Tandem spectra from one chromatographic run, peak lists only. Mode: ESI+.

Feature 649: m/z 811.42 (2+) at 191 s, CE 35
BEGIN PEAKS
308.24 = 3%
666.17 = 11%
666.98 = 5%
671.64 = 3%
680.16 = 49%
681.02 = 14%
722.78 = 11%
723.54 = 4%
727.76 = 3%
728.81 = 4%
736.74 = 100%
737.55 = 19%
780.30 = 4%
788.20 = 16%
789.04 = 7%
793.34 = 7%
794.20 = 6%
801.57 = 2%
802.21 = 5%
994.66 = 4%
1065.41 = 5%
1066.70 = 4%
1067.63 = 3%
1164.46 = 11%
1165.53 = 9%
1166.67 = 6%
1221.55 = 5%
1222.65 = 7%
END PEAKS

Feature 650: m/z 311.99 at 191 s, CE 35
BEGIN PEAKS
177.05 = 7%
179.07 = 3%
204.07 = 19%
206.12 = 9%
209.07 = 3%
210.12 = 5%
211.11 = 6%
227.08 = 3%
241.87 = 5%
244.00 = 2%
246.02 = 66%
247.11 = 14%
248.08 = 31%
249.03 = 4%
269.94 = 57%
282.08 = 2%
282.98 = 10%
284.05 = 100%
END PEAKS

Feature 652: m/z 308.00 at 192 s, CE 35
BEGIN PEAKS
175.10 = 10%
180.09 = 4%
202.08 = 27%
208.09 = 8%
209.21 = 9%
216.05 = 2%
222.95 = 2%
237.99 = 3%
244.00 = 86%
245.14 = 9%
265.99 = 55%
280.07 = 100%
END PEAKS

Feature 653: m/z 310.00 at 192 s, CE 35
BEGIN PEAKS
175.04 = 3%
177.10 = 5%
180.15 = 2%
201.98 = 8%
204.00 = 18%
208.21 = 5%
209.18 = 5%
211.23 = 3%
225.03 = 2%
240.09 = 2%
244.04 = 29%
245.11 = 6%
246.02 = 57%
247.04 = 8%
267.96 = 53%
282.02 = 100%
END PEAKS

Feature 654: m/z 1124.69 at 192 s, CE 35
BEGIN PEAKS
863.50 = 2%
994.54 = 5%
995.62 = 7%
1037.72 = 3%
1038.67 = 4%
1065.66 = 79%
1066.61 = 100%
1095.64 = 3%
1096.62 = 3%
1105.71 = 19%
1106.65 = 27%
END PEAKS

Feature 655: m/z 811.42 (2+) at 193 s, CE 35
BEGIN PEAKS
308.28 = 4%
666.23 = 16%
666.99 = 5%
679.82 = 18%
680.45 = 52%
681.39 = 5%
722.69 = 15%
723.43 = 3%
727.76 = 7%
728.52 = 4%
736.29 = 41%
736.99 = 100%
737.90 = 6%
788.18 = 21%
788.95 = 4%
789.57 = 4%
793.17 = 10%
793.89 = 7%
802.16 = 8%
994.46 = 4%
995.39 = 3%
1065.56 = 7%
1066.59 = 9%
1164.51 = 14%
1165.61 = 21%
1166.68 = 7%
1221.57 = 9%
1222.58 = 9%
END PEAKS

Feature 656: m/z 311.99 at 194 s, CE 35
BEGIN PEAKS
177.07 = 6%
182.19 = 2%
203.49 = 3%
204.14 = 16%
206.01 = 10%
208.19 = 2%
209.09 = 4%
210.13 = 6%
211.07 = 6%
242.02 = 3%
246.04 = 58%
247.17 = 13%
248.07 = 26%
249.06 = 4%
269.06 = 3%
269.94 = 55%
283.02 = 9%
284.10 = 100%
END PEAKS

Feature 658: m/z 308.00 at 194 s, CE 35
BEGIN PEAKS
175.04 = 9%
180.15 = 3%
202.08 = 26%
208.10 = 8%
209.12 = 8%
216.09 = 2%
222.98 = 2%
238.04 = 2%
244.02 = 86%
245.14 = 13%
266.02 = 52%
279.99 = 100%
END PEAKS

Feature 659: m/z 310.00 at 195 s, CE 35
BEGIN PEAKS
174.92 = 3%
176.99 = 4%
202.04 = 10%
204.10 = 16%
208.08 = 4%
209.14 = 6%
210.11 = 3%
211.16 = 4%
218.04 = 2%
240.04 = 3%
244.06 = 28%
245.10 = 8%
246.10 = 56%
247.12 = 7%
267.91 = 52%
282.02 = 100%
END PEAKS

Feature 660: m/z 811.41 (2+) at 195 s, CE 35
BEGIN PEAKS
439.26 = 2%
538.30 = 3%
666.08 = 13%
666.98 = 2%
680.19 = 58%
722.71 = 13%
723.60 = 4%
727.81 = 5%
728.85 = 3%
736.65 = 100%
737.47 = 22%
788.16 = 18%
789.06 = 5%
793.40 = 8%
794.10 = 3%
801.80 = 5%
994.51 = 4%
995.53 = 2%
1065.51 = 7%
1066.52 = 7%
1164.53 = 13%
1165.57 = 12%
1166.61 = 4%
1221.58 = 6%
1222.55 = 5%
1223.63 = 2%
END PEAKS

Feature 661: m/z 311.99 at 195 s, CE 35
BEGIN PEAKS
177.00 = 6%
179.00 = 3%
182.17 = 2%
204.13 = 19%
205.03 = 2%
206.10 = 13%
209.10 = 3%
210.25 = 6%
211.16 = 6%
227.07 = 2%
242.08 = 3%
245.25 = 4%
246.09 = 58%
247.10 = 15%
248.05 = 37%
249.13 = 4%
269.18 = 7%
269.97 = 52%
283.26 = 23%
284.01 = 100%
END PEAKS

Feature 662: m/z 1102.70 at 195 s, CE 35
BEGIN PEAKS
339.12 = 5%
391.16 = 4%
485.34 = 19%
486.27 = 19%
487.30 = 3%
504.29 = 4%
514.40 = 3%
536.24 = 3%
607.28 = 8%
608.35 = 3%
632.34 = 4%
647.25 = 30%
648.30 = 16%
665.28 = 100%
666.33 = 50%
745.34 = 3%
874.43 = 2%
891.46 = 8%
892.38 = 9%
893.30 = 3%
970.54 = 4%
971.48 = 3%
988.43 = 4%
989.59 = 3%
1043.38 = 16%
1044.36 = 14%
1083.61 = 22%
1084.62 = 28%
END PEAKS

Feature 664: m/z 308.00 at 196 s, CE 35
BEGIN PEAKS
175.05 = 9%
180.13 = 4%
202.07 = 28%
208.12 = 6%
209.21 = 8%
216.07 = 3%
237.93 = 3%
244.04 = 87%
245.15 = 10%
265.95 = 53%
280.03 = 100%
END PEAKS

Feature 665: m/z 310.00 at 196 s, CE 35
BEGIN PEAKS
176.95 = 7%
180.15 = 2%
202.10 = 7%
203.95 = 19%
208.21 = 4%
209.19 = 6%
210.16 = 3%
211.19 = 3%
240.02 = 3%
244.01 = 28%
245.27 = 7%
246.05 = 48%
247.08 = 6%
267.91 = 54%
282.01 = 100%
END PEAKS

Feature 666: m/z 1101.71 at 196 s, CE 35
BEGIN PEAKS
339.04 = 5%
357.01 = 3%
372.09 = 3%
391.23 = 4%
485.27 = 18%
486.26 = 9%
504.23 = 6%
514.19 = 4%
598.24 = 3%
607.26 = 13%
647.28 = 30%
665.25 = 100%
745.32 = 3%
833.46 = 3%
859.32 = 3%
873.21 = 3%
891.37 = 7%
892.35 = 8%
970.48 = 6%
988.39 = 4%
1043.45 = 21%
1073.39 = 3%
1083.68 = 29%
END PEAKS

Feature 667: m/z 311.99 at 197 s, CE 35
BEGIN PEAKS
177.10 = 5%
179.11 = 3%
203.96 = 17%
205.21 = 2%
206.03 = 10%
208.14 = 2%
209.04 = 4%
210.08 = 5%
211.13 = 5%
226.90 = 2%
242.10 = 2%
245.11 = 3%
246.06 = 53%
247.08 = 14%
248.04 = 30%
249.14 = 5%
269.14 = 5%
269.96 = 49%
282.21 = 2%
283.07 = 13%
283.98 = 100%
END PEAKS

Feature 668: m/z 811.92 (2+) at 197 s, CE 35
BEGIN PEAKS
308.23 = 3%
665.74 = 2%
666.54 = 8%
680.22 = 32%
681.02 = 22%
722.94 = 10%
723.65 = 4%
728.21 = 4%
736.99 = 100%
738.12 = 7%
788.34 = 11%
789.10 = 9%
793.71 = 7%
802.25 = 5%
994.41 = 2%
1065.44 = 3%
1066.45 = 5%
1067.46 = 2%
1164.59 = 5%
1165.56 = 14%
1166.55 = 6%
1221.63 = 3%
1222.60 = 5%
1223.58 = 3%
END PEAKS

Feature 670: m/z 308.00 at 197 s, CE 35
BEGIN PEAKS
175.09 = 9%
180.09 = 3%
202.08 = 27%
208.09 = 7%
209.07 = 9%
223.03 = 2%
238.07 = 4%
244.07 = 81%
245.14 = 13%
265.98 = 51%
280.00 = 100%
END PEAKS

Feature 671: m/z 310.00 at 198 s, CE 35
BEGIN PEAKS
175.10 = 3%
177.05 = 7%
202.11 = 9%
203.96 = 17%
208.13 = 5%
209.09 = 6%
210.12 = 2%
211.17 = 3%
225.00 = 2%
244.05 = 28%
245.18 = 9%
246.07 = 53%
247.11 = 7%
267.93 = 46%
281.96 = 100%
END PEAKS

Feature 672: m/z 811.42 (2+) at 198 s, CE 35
BEGIN PEAKS
308.24 = 4%
456.31 = 2%
666.18 = 14%
666.87 = 4%
680.23 = 59%
680.99 = 20%
723.03 = 20%
728.01 = 6%
729.29 = 2%
736.76 = 100%
737.55 = 42%
788.33 = 19%
788.96 = 5%
793.56 = 11%
802.22 = 3%
994.44 = 2%
995.56 = 5%
1065.53 = 5%
1066.47 = 9%
1067.46 = 2%
1164.54 = 15%
1165.53 = 19%
1166.62 = 5%
1221.56 = 4%
1222.65 = 9%
1223.59 = 3%
END PEAKS

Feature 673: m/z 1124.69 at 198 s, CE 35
BEGIN PEAKS
863.43 = 2%
994.53 = 5%
995.59 = 6%
1037.62 = 2%
1038.74 = 3%
1065.69 = 56%
1066.66 = 100%
1095.71 = 2%
1096.78 = 4%
1105.64 = 13%
1106.63 = 24%
END PEAKS

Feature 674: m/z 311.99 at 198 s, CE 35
BEGIN PEAKS
176.89 = 6%
182.10 = 3%
204.12 = 17%
206.03 = 8%
208.15 = 3%
209.14 = 5%
210.22 = 6%
211.18 = 6%
227.07 = 2%
242.08 = 3%
244.99 = 4%
246.01 = 65%
247.09 = 15%
248.11 = 32%
249.13 = 5%
269.93 = 56%
283.11 = 12%
284.09 = 100%
END PEAKS

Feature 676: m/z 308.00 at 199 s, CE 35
BEGIN PEAKS
175.09 = 8%
180.18 = 3%
201.96 = 31%
208.07 = 7%
209.13 = 9%
216.17 = 2%
238.05 = 3%
244.05 = 83%
245.14 = 13%
265.92 = 53%
280.00 = 100%
END PEAKS

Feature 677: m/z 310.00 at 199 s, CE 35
BEGIN PEAKS
175.00 = 2%
177.07 = 7%
202.00 = 8%
203.97 = 17%
208.14 = 5%
209.08 = 7%
210.15 = 4%
211.14 = 3%
225.04 = 3%
239.96 = 5%
244.05 = 28%
245.98 = 64%
247.11 = 8%
268.02 = 56%
281.95 = 100%
END PEAKS

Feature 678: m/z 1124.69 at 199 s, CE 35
BEGIN PEAKS
863.54 = 3%
898.58 = 3%
994.57 = 7%
995.67 = 7%
1037.66 = 4%
1038.65 = 4%
1065.66 = 100%
1066.63 = 96%
1095.63 = 4%
1096.64 = 4%
1105.65 = 23%
1106.66 = 24%
END PEAKS

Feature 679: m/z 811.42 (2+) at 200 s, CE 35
BEGIN PEAKS
308.17 = 2%
665.80 = 6%
666.52 = 9%
680.10 = 46%
680.94 = 10%
722.70 = 13%
723.66 = 3%
727.64 = 4%
728.58 = 3%
736.60 = 100%
737.44 = 16%
787.79 = 7%
788.58 = 16%
793.28 = 5%
794.10 = 3%
801.72 = 5%
994.39 = 3%
995.45 = 2%
1065.57 = 6%
1066.48 = 6%
1164.49 = 15%
1165.52 = 11%
1166.51 = 4%
1221.58 = 6%
1222.58 = 5%
1223.60 = 2%
END PEAKS

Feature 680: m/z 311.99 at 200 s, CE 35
BEGIN PEAKS
176.99 = 5%
178.99 = 3%
182.12 = 2%
203.96 = 22%
205.01 = 2%
206.06 = 11%
208.08 = 3%
209.10 = 3%
210.12 = 6%
211.13 = 7%
227.10 = 2%
242.08 = 4%
244.13 = 2%
245.10 = 5%
246.09 = 68%
247.08 = 18%
248.06 = 35%
249.11 = 4%
269.87 = 62%
281.99 = 3%
283.21 = 22%
284.03 = 100%
END PEAKS

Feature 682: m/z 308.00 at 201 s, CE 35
BEGIN PEAKS
175.01 = 9%
180.11 = 3%
201.99 = 29%
208.13 = 8%
209.16 = 8%
216.12 = 2%
222.91 = 3%
238.09 = 3%
244.02 = 92%
245.04 = 11%
265.90 = 59%
280.04 = 100%
END PEAKS

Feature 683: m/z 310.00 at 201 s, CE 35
BEGIN PEAKS
175.04 = 3%
177.07 = 5%
180.09 = 2%
202.10 = 10%
204.07 = 17%
208.15 = 4%
209.14 = 6%
210.14 = 3%
211.15 = 3%
225.06 = 2%
240.00 = 3%
244.02 = 27%
245.34 = 9%
246.10 = 48%
247.15 = 8%
267.95 = 51%
281.94 = 100%
END PEAKS

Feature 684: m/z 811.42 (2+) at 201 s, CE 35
BEGIN PEAKS
308.24 = 2%
439.30 = 2%
666.13 = 10%
666.98 = 3%
679.80 = 21%
680.50 = 37%
681.50 = 2%
722.67 = 11%
723.39 = 4%
727.80 = 5%
728.54 = 2%
736.71 = 100%
737.50 = 17%
788.18 = 22%
788.91 = 4%
793.15 = 7%
793.92 = 6%
802.03 = 6%
994.39 = 2%
995.47 = 3%
1065.50 = 4%
1066.53 = 5%
1164.55 = 12%
1165.59 = 11%
1166.61 = 5%
1221.56 = 6%
1222.55 = 5%
END PEAKS

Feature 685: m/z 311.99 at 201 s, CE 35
BEGIN PEAKS
176.97 = 6%
179.04 = 3%
182.02 = 3%
204.04 = 21%
206.04 = 8%
208.17 = 2%
209.10 = 4%
210.08 = 6%
211.21 = 5%
226.81 = 2%
242.08 = 2%
246.02 = 57%
247.08 = 13%
247.99 = 28%
249.10 = 4%
269.07 = 6%
269.99 = 52%
282.20 = 2%
283.11 = 9%
284.10 = 100%
END PEAKS

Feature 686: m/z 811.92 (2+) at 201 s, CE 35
BEGIN PEAKS
308.19 = 3%
666.42 = 14%
680.31 = 48%
681.01 = 19%
723.06 = 15%
727.79 = 3%
728.40 = 3%
736.78 = 100%
737.52 = 44%
788.57 = 24%
789.55 = 3%
793.70 = 10%
794.50 = 4%
802.27 = 8%
994.42 = 2%
995.46 = 3%
1065.56 = 4%
1066.51 = 7%
1067.50 = 3%
1164.53 = 9%
1165.58 = 19%
1166.59 = 7%
1221.84 = 4%
1222.70 = 6%
1223.58 = 4%
END PEAKS

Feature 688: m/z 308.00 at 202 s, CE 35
BEGIN PEAKS
174.95 = 8%
180.15 = 3%
201.99 = 29%
208.08 = 7%
209.10 = 8%
216.01 = 3%
223.04 = 2%
238.04 = 3%
244.03 = 87%
245.13 = 11%
265.91 = 54%
280.11 = 100%
END PEAKS

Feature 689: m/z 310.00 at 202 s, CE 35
BEGIN PEAKS
175.16 = 3%
177.11 = 5%
180.08 = 2%
201.95 = 10%
203.98 = 19%
208.12 = 5%
209.13 = 6%
210.16 = 2%
211.06 = 3%
240.08 = 2%
244.05 = 26%
245.17 = 9%
246.08 = 53%
247.14 = 6%
268.00 = 53%
280.94 = 4%
282.04 = 100%
END PEAKS

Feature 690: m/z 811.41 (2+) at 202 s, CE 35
BEGIN PEAKS
308.23 = 3%
666.15 = 12%
667.01 = 2%
679.82 = 23%
680.52 = 32%
681.60 = 2%
722.82 = 12%
728.18 = 5%
736.63 = 100%
737.49 = 15%
788.20 = 19%
788.94 = 5%
792.86 = 4%
793.66 = 7%
801.70 = 4%
994.47 = 4%
995.50 = 2%
1065.57 = 7%
1066.54 = 5%
1164.54 = 15%
1165.55 = 11%
1166.56 = 4%
1221.58 = 5%
1222.57 = 4%
END PEAKS

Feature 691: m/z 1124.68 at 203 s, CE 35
BEGIN PEAKS
994.57 = 5%
995.59 = 8%
1037.75 = 2%
1038.70 = 4%
1065.64 = 76%
1066.62 = 100%
1095.62 = 3%
1096.63 = 3%
1105.64 = 17%
1106.65 = 25%
END PEAKS

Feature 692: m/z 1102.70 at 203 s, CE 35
BEGIN PEAKS
339.13 = 7%
357.39 = 4%
391.28 = 5%
485.29 = 17%
486.26 = 18%
487.21 = 4%
504.21 = 5%
598.35 = 5%
607.33 = 10%
608.20 = 5%
647.25 = 29%
648.24 = 17%
665.28 = 100%
666.36 = 46%
745.45 = 4%
834.25 = 5%
891.29 = 7%
892.48 = 14%
893.35 = 5%
971.37 = 5%
988.39 = 4%
989.48 = 6%
1043.38 = 11%
1044.35 = 17%
1073.57 = 4%
1074.53 = 4%
1083.48 = 14%
1084.54 = 32%
END PEAKS

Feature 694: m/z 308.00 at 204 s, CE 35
BEGIN PEAKS
174.96 = 8%
180.19 = 4%
202.02 = 26%
208.14 = 8%
209.09 = 10%
238.05 = 2%
244.06 = 86%
245.11 = 12%
265.94 = 53%
280.01 = 100%
END PEAKS

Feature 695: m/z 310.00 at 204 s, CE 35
BEGIN PEAKS
175.02 = 5%
177.12 = 5%
202.10 = 7%
203.97 = 19%
208.16 = 2%
209.17 = 6%
210.24 = 3%
211.15 = 4%
224.99 = 3%
239.99 = 3%
244.15 = 28%
245.20 = 6%
246.08 = 53%
247.11 = 10%
268.00 = 51%
281.95 = 100%
END PEAKS

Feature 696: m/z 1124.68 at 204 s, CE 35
BEGIN PEAKS
863.47 = 2%
994.51 = 5%
995.60 = 8%
1037.63 = 2%
1038.67 = 4%
1065.61 = 69%
1066.63 = 100%
1095.53 = 2%
1096.61 = 3%
1105.64 = 15%
1106.63 = 25%
END PEAKS

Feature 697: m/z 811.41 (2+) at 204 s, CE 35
BEGIN PEAKS
308.26 = 2%
665.83 = 6%
666.49 = 7%
680.12 = 50%
681.00 = 8%
722.71 = 14%
723.65 = 2%
727.72 = 4%
736.61 = 100%
737.54 = 17%
787.84 = 6%
788.57 = 15%
793.26 = 9%
794.14 = 4%
801.37 = 3%
802.05 = 4%
994.38 = 4%
995.50 = 2%
1065.51 = 7%
1066.57 = 5%
1164.52 = 15%
1165.52 = 12%
1166.56 = 3%
1221.64 = 6%
1222.64 = 4%
END PEAKS

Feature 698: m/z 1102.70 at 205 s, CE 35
BEGIN PEAKS
339.24 = 6%
340.19 = 3%
357.29 = 4%
485.35 = 19%
486.23 = 18%
487.16 = 6%
504.25 = 5%
505.31 = 5%
536.24 = 4%
607.25 = 10%
608.30 = 9%
638.43 = 4%
647.40 = 35%
648.31 = 26%
665.28 = 100%
666.27 = 86%
746.30 = 5%
835.43 = 4%
891.42 = 7%
892.40 = 16%
893.27 = 7%
970.46 = 4%
971.57 = 8%
1043.46 = 10%
1044.43 = 27%
1074.48 = 4%
1083.49 = 11%
1084.60 = 49%
END PEAKS

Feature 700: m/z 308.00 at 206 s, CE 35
BEGIN PEAKS
175.06 = 8%
180.17 = 4%
202.11 = 26%
208.06 = 9%
209.17 = 9%
216.11 = 2%
222.96 = 3%
238.10 = 3%
244.07 = 90%
245.15 = 13%
265.93 = 53%
279.97 = 100%
END PEAKS

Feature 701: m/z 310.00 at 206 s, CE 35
BEGIN PEAKS
175.08 = 3%
176.99 = 5%
202.04 = 9%
203.31 = 2%
204.03 = 16%
208.07 = 5%
209.11 = 6%
210.17 = 3%
211.17 = 3%
224.98 = 3%
240.01 = 3%
244.06 = 27%
245.18 = 9%
246.05 = 51%
247.11 = 7%
267.29 = 4%
268.04 = 48%
281.96 = 100%
END PEAKS

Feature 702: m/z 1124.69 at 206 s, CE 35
BEGIN PEAKS
863.40 = 2%
864.51 = 3%
899.58 = 2%
994.64 = 7%
995.66 = 7%
1038.71 = 3%
1065.76 = 94%
1066.69 = 100%
1095.65 = 3%
1096.74 = 5%
1105.72 = 18%
1106.65 = 29%
END PEAKS

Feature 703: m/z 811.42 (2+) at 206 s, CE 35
BEGIN PEAKS
439.24 = 3%
666.28 = 18%
666.97 = 4%
679.94 = 24%
680.59 = 50%
681.50 = 5%
713.79 = 3%
722.75 = 20%
723.60 = 3%
727.71 = 7%
728.55 = 4%
736.35 = 40%
737.00 = 100%
737.94 = 10%
788.31 = 24%
789.03 = 6%
793.66 = 10%
794.46 = 3%
801.70 = 7%
994.51 = 6%
995.53 = 3%
1065.48 = 5%
1066.54 = 15%
1164.56 = 12%
1165.60 = 19%
1166.68 = 7%
1221.64 = 5%
1222.58 = 8%
END PEAKS

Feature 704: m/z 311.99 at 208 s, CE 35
BEGIN PEAKS
177.05 = 5%
179.04 = 3%
182.18 = 2%
203.99 = 21%
205.04 = 3%
205.98 = 9%
208.16 = 3%
209.18 = 4%
210.18 = 6%
211.10 = 6%
218.08 = 2%
226.86 = 3%
242.10 = 2%
245.25 = 7%
246.04 = 57%
247.08 = 18%
248.06 = 32%
249.18 = 5%
269.14 = 7%
270.03 = 59%
282.10 = 3%
283.17 = 22%
284.01 = 100%
END PEAKS

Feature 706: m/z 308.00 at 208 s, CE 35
BEGIN PEAKS
174.98 = 10%
180.22 = 3%
202.02 = 33%
208.18 = 7%
209.22 = 9%
223.00 = 3%
237.99 = 3%
244.04 = 86%
245.10 = 11%
265.89 = 49%
279.98 = 100%
END PEAKS

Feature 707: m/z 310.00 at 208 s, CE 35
BEGIN PEAKS
175.07 = 3%
177.08 = 6%
180.16 = 3%
202.07 = 8%
204.06 = 18%
208.11 = 5%
209.15 = 6%
210.20 = 3%
211.17 = 3%
225.04 = 3%
239.93 = 2%
244.10 = 25%
245.18 = 7%
246.04 = 58%
247.13 = 9%
268.02 = 52%
282.00 = 100%
END PEAKS

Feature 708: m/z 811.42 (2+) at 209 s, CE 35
BEGIN PEAKS
456.26 = 2%
666.18 = 15%
666.91 = 3%
680.13 = 50%
680.98 = 11%
722.37 = 6%
723.10 = 10%
728.03 = 8%
736.61 = 100%
737.49 = 26%
787.84 = 10%
788.57 = 15%
793.21 = 7%
794.03 = 5%
801.78 = 5%
994.48 = 4%
995.52 = 3%
1065.50 = 5%
1066.50 = 6%
1164.54 = 11%
1165.59 = 12%
1166.57 = 3%
1221.72 = 6%
1222.66 = 5%
END PEAKS

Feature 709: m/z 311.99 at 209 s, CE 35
BEGIN PEAKS
177.10 = 7%
179.15 = 4%
182.10 = 2%
204.03 = 20%
205.98 = 8%
208.19 = 2%
209.09 = 5%
210.08 = 5%
211.05 = 7%
242.09 = 4%
246.05 = 59%
247.08 = 15%
248.08 = 33%
249.10 = 4%
269.93 = 61%
282.91 = 13%
284.00 = 100%
END PEAKS
